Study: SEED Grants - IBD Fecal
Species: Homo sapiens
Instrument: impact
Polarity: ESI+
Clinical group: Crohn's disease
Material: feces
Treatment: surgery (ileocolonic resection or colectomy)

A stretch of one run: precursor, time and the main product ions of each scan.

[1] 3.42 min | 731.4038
**0-5%** 177.1101
**60-100%** 731.4031

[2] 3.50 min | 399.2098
**5-25%** 351.1339 / 374.6932
**25-60%** 133.9691 / 207.0544 / 396.2017
**60-100%** 396.7046 / 399.2084

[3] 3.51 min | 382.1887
**5-25%** 347.1648
**60-100%** 382.1884

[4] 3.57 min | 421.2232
**25-60%** 133.0860 / 145.0162 / 163.0260 / 167.0635 / 251.0778 / 263.0797 / 277.0967 / 396.7060 / 405.2049
**60-100%** 207.0544 / 393.2090 / 418.2137 / 418.7145 / 421.2219

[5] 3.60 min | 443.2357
**0-5%** 207.0493 / 233.0684 / 251.0822 / 393.2102 / 396.7046
**5-25%** 349.1821 / 405.2126 / 418.2162 / 418.7142 / 437.2374 / 441.2307
**25-60%** 440.2259 / 440.7289
**60-100%** 443.2362

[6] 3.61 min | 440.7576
**25-60%** 89.0602 / 133.0852 / 207.0548 / 263.0837 / 277.1316 / 393.2141 / 418.7173 / 437.2281
**60-100%** 233.0697 / 251.0809 / 349.1862 / 361.1843 / 418.2143

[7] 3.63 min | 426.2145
**0-5%** 99.0433 / 424.2139
**5-25%** 260.1064 / 282.1231 / 391.1950 / 401.1936 / 423.2054 / 423.7061
**60-100%** 426.2150

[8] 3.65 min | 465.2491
**0-5%** 133.0839 / 207.0530 / 305.1568 / 349.1790 / 361.1832 / 393.2084 / 449.2396 / 463.2474
**5-25%** 405.2074 / 437.2350 / 440.2267
**25-60%** 462.2403 / 462.7402
**60-100%** 465.2491

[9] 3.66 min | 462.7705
**25-60%** 133.0872 / 233.0727 / 233.1002 / 251.0823 / 261.1385 / 305.1562 / 361.1856 / 437.2381 / 440.7275
**60-100%** 393.2107 / 405.2155 / 440.2274 / 449.2366

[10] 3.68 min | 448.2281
**0-5%** 277.0988 / 391.2003 / 393.2080 / 423.2002 / 437.2343
**5-25%** 445.2213 / 445.7188
**60-100%** 448.2272

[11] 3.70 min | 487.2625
**0-5%** 89.0586 / 133.0847 / 277.1000 / 393.2086 / 437.2314 / 449.2380 / 462.2215 / 462.7509 / 485.7597
**5-25%** 349.1829 / 484.7537 / 485.2538
**25-60%** 484.2524
**60-100%** 487.2617

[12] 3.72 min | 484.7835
**25-60%** 290.1573 / 365.1484
**60-100%** 133.0850 / 233.0999 / 393.2081 / 437.2346

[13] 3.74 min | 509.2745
**0-5%** 133.0843 / 305.1510 / 349.1793 / 393.2078 / 437.2363 / 449.2335 / 481.2579 / 484.2539 / 493.2628 / 507.7684
**5-25%** 506.7670 / 507.2683
**25-60%** 506.2664
**60-100%** 509.2747

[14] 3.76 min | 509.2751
**0-5%** 120.0800 / 133.0859 / 261.1335 / 393.2069 / 405.2110 / 437.2471 / 449.2335 / 481.2622 / 484.2464 / 493.2642
**5-25%** 506.2660 / 506.7693 / 507.2726
**60-100%** 509.2758

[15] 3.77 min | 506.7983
**60-100%** 133.0866 / 177.1160 / 481.2610

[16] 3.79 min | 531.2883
**0-5%** 89.0599 / 133.0878 / 349.1854 / 393.2083 / 405.2002 / 437.2379 / 449.2343 / 481.2586 / 493.2586 / 506.2630
**5-25%** 528.2812 / 528.7828 / 529.2824
**60-100%** 531.2881

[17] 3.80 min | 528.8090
**25-60%** 89.0617 / 177.1084 / 207.0537 / 405.2115 / 493.2518 / 506.2498 / 507.2658 / 525.2864
**60-100%** 133.0847 / 393.2091 / 437.2320 / 449.2460 / 481.2680 / 506.7694

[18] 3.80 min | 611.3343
**0-5%** 133.0866 / 345.1815 / 349.1842 / 393.2117 / 437.2335 / 481.2629 / 486.2628 / 487.2659 / 609.8213
**5-25%** 470.2670 / 608.8191 / 609.3204
**25-60%** 608.3165
**60-100%** 611.3251

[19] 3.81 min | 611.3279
**0-5%** 89.0604 / 133.0854 / 345.1779 / 349.1812 / 393.2104 / 437.2368 / 470.2655 / 486.2640 / 586.3045 / 609.8261
**5-25%** 608.8159 / 609.3203
**25-60%** 608.3173
**60-100%** 611.3260

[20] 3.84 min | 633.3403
**0-5%** 89.0610 / 133.0877 / 261.1280 / 305.1557 / 343.1665 / 393.2098 / 437.2407 / 469.2554 / 631.8396
**5-25%** 344.1718 / 630.8307 / 631.3334
**25-60%** 630.3304
**60-100%** 633.3383

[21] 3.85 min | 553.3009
**0-5%** 133.0826 / 393.2100
**5-25%** 550.2955 / 550.7904 / 551.2952
**60-100%** 553.3024

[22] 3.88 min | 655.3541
**0-5%** 89.0604 / 133.0863 / 217.1034 / 261.1289 / 305.1590 / 349.1820 / 437.2396 / 481.2563 / 630.3239
**5-25%** 652.8450 / 653.3467 / 653.8461
**25-60%** 652.3434
**60-100%** 655.3525

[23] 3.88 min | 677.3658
**0-5%** 155.0708 / 177.1130 / 305.1552 / 331.1720 / 349.1864 / 437.2327 / 481.2633 / 675.8589
**5-25%** 89.0603 / 133.0871 / 674.8555 / 675.3589
**25-60%** 674.3539
**60-100%** 677.3645

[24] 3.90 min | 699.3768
**0-5%** 89.0598 / 133.0854 / 349.1809 / 393.2039 / 437.2384 / 481.2607 / 525.2933 / 569.3148 / 674.3550 / 697.8622
**5-25%** 696.3640 / 696.8688 / 697.3744
**60-100%** 699.3755

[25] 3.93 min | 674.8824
**5-25%** 111.0414 / 113.0605 / 195.1222 / 199.1017 / 305.1515 / 349.1812 / 393.2084 / 481.2635 / 525.2898
**25-60%** 87.0442 / 89.0608 / 177.1135 / 437.2385
**60-100%** 133.0852

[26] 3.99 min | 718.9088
**5-25%** 155.0684 / 239.1490 / 261.1302 / 287.1522 / 305.1580 / 349.1806 / 525.2965 / 569.3219
**25-60%** 89.0613 / 177.1104 / 393.2061 / 437.2337 / 481.2559
**60-100%** 133.0855

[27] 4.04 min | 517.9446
**5-25%** 133.0870 / 277.0923 / 349.1858 / 393.2099 / 437.2338
**25-60%** 481.2604 / 516.2675
**60-100%** 515.9321 / 517.9406

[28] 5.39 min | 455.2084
**5-25%** 178.0770 / 179.0848 / 180.0804 / 208.0941 / 235.0970 / 271.1322 / 285.1355 / 328.1521 / 349.1223 / 364.1330 / 382.1437 / 430.2106
**25-60%** 300.1478
**60-100%** 207.0913

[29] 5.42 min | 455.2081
**5-25%** 178.0770 / 179.0847 / 180.0810 / 208.0942 / 235.0969 / 271.1320 / 285.1363 / 328.1516 / 349.1233 / 364.1326 / 382.1449 / 430.2095
**25-60%** 300.1467
**60-100%** 207.0909

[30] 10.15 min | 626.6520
**0-5%** 331.9518 / 394.9742 / 415.9663 / 560.0228 / 622.0308
**5-25%** 190.9031 / 477.9955 / 478.9987 / 541.0126 / 542.0083 / 559.0186 / 625.0375
**60-100%** 623.0320 / 624.0338

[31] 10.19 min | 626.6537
**0-5%** 290.9269 / 476.9950 / 478.9880 / 540.0061 / 560.0262 / 622.0278
**5-25%** 190.9034 / 477.9909 / 541.0084 / 542.0098 / 559.0181 / 625.0352
**60-100%** 623.0310 / 624.0336

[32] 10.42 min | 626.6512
**0-5%** 190.9005 / 394.9714 / 415.9720 / 456.9928 / 476.9988 / 542.0114 / 622.0303
**5-25%** 478.9923 / 540.0074 / 541.0090 / 559.0175 / 625.0365
**60-100%** 623.0305 / 624.0337

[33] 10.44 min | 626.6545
**0-5%** 415.9718 / 416.9729 / 475.9861 / 477.9883 / 539.9974 / 559.0219
**5-25%** 190.9021 / 541.0089 / 542.0121 / 560.0206 / 622.0284 / 625.0369
**60-100%** 623.0317 / 624.0342
